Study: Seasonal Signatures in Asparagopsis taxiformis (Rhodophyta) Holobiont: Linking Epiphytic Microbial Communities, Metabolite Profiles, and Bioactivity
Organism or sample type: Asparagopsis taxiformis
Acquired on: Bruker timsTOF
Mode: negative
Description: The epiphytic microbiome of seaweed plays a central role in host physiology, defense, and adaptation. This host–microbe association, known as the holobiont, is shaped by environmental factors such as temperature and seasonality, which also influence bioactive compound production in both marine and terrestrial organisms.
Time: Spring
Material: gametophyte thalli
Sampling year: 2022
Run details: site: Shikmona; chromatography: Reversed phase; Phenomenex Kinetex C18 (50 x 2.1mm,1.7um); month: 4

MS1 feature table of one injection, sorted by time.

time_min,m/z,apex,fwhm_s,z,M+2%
5.99,660.500,1.1e4,8,1,71
5.99,658.502,9.8e3,6,1,-
6.01,195.139,1.8e4,7,1,-
6.01,185.155,9.0e3,6,-,-
6.03,171.139,5.7e4,8,1,-
6.05,448.843,7.8e3,10,-,-
6.05,450.841,7.7e3,10,-,-
6.12,218.931,7.8e4,7,1,-
6.12,648.484,1.1e4,6,-,-
6.12,646.486,9.3e3,7,-,-
6.14,277.181,2.9e5,7,1,2
6.14,436.907,1.3e4,7,-,-
6.17,732.939,5.4e4,12,1,4
6.17,812.866,1.0e4,11,1,97
6.19,496.829,1.0e4,10,-,-
6.21,461.218,1.4e5,10,1,5
6.21,460.671,2.1e4,7,-,-
6.21,458.673,1.5e4,7,-,-
6.21,462.669,1.4e4,7,-,-
6.21,483.200,1.0e4,10,1,-
6.23,500.720,8.1e3,9,-,-
6.26,326.907,7.8e4,10,1,48
6.26,324.909,4.0e4,11,1,-
6.28,235.122,1.6e4,7,-,-
6.28,221.155,1.3e4,7,-,-
6.28,646.640,1.2e4,6,-,-
6.28,644.642,1.2e4,6,-,-
6.28,430.933,1.1e4,7,-,-
6.28,277.145,1.1e4,6,-,-
6.31,542.731,1.0e4,10,-,-
6.31,696.602,9.7e3,45,1,95
6.31,620.660,8.9e3,21,-,-
6.33,211.088,2.7e4,7,1,-
6.33,223.029,8.0e3,7,-,-
6.35,760.516,4.4e4,8,1,74
6.35,758.518,3.3e4,8,1,-
6.35,756.520,1.4e4,8,1,-
6.35,764.512,1.2e4,8,-,-
6.35,463.232,8.4e3,6,1,-
6.37,630.728,1.0e4,7,1,66
6.39,616.713,1.3e4,6,1,61
6.39,614.715,9.8e3,6,1,-
6.41,188.939,1.0e4,172,-,-
6.46,589.032,2.4e4,19,-,-
6.46,223.134,1.2e4,7,-,-
6.46,674.516,1.1e4,10,-,-
6.46,676.514,9.6e3,9,-,-
6.48,444.812,1.8e4,9,1,86
6.48,672.519,9.7e3,9,-,-
6.48,608.660,7.9e3,9,-,-
6.51,658.723,1.0e4,8,1,66
6.51,656.725,7.4e3,8,1,-
6.53,185.155,7.9e3,8,-,-
6.53,236.093,7.3e3,7,-,-
6.55,617.308,1.3e4,7,1,-
6.55,734.954,1.0e4,16,1,-
6.55,267.197,9.0e3,10,1,-
6.57,816.506,7.5e3,7,-,-
6.62,463.233,1.2e4,9,1,-
6.65,328.922,1.3e5,14,1,49
6.65,822.498,1.0e5,8,1,100
6.65,326.924,6.8e4,14,1,-
6.65,237.113,6.4e4,10,1,-
6.65,820.500,5.5e4,8,1,-
6.65,456.694,5.4e4,7,1,69
6.65,826.493,5.0e4,8,1,20
6.65,445.186,4.1e4,7,1,-
6.65,454.696,3.6e4,7,-,-
6.65,819.503,1.4e4,11,-,-
6.65,818.502,1.2e4,12,-,-
6.65,452.698,9.5e3,7,-,-
6.68,503.228,1.2e4,8,1,-
6.68,806.486,7.9e3,26,1,44
6.68,238.754,7.6e3,9,-,-
6.68,240.751,7.4e3,9,-,-
6.68,416.110,7.1e3,9,-,-
6.70,265.148,2.2e4,9,-,-
6.73,858.835,1.6e4,18,1,-
6.73,357.207,1.0e4,9,1,-
6.76,447.238,2.0e4,7,1,-
6.76,375.217,1.0e4,7,-,-
6.79,269.212,2.2e4,7,1,-
6.82,211.134,2.6e5,9,1,-
6.82,559.200,1.2e5,9,1,7
6.82,167.144,7.8e4,9,1,-
6.82,154.063,4.6e4,9,1,-
6.82,558.203,2.7e4,9,-,-
6.82,376.731,1.2e4,8,-,-
6.82,378.729,1.1e4,8,-,-
6.82,482.786,8.1e3,11,-,-
6.82,480.789,7.8e3,11,-,-
6.85,526.736,5.9e5,9,1,63
6.85,524.738,4.0e5,9,1,-
6.85,522.740,9.2e4,9,1,-
6.85,530.732,9.1e4,9,1,2
6.85,606.662,7.0e4,11,1,97
6.85,562.712,5.3e4,9,1,77
6.85,444.811,4.2e4,11,1,98
6.85,604.664,3.6e4,13,1,-
6.85,610.658,3.4e4,11,1,19
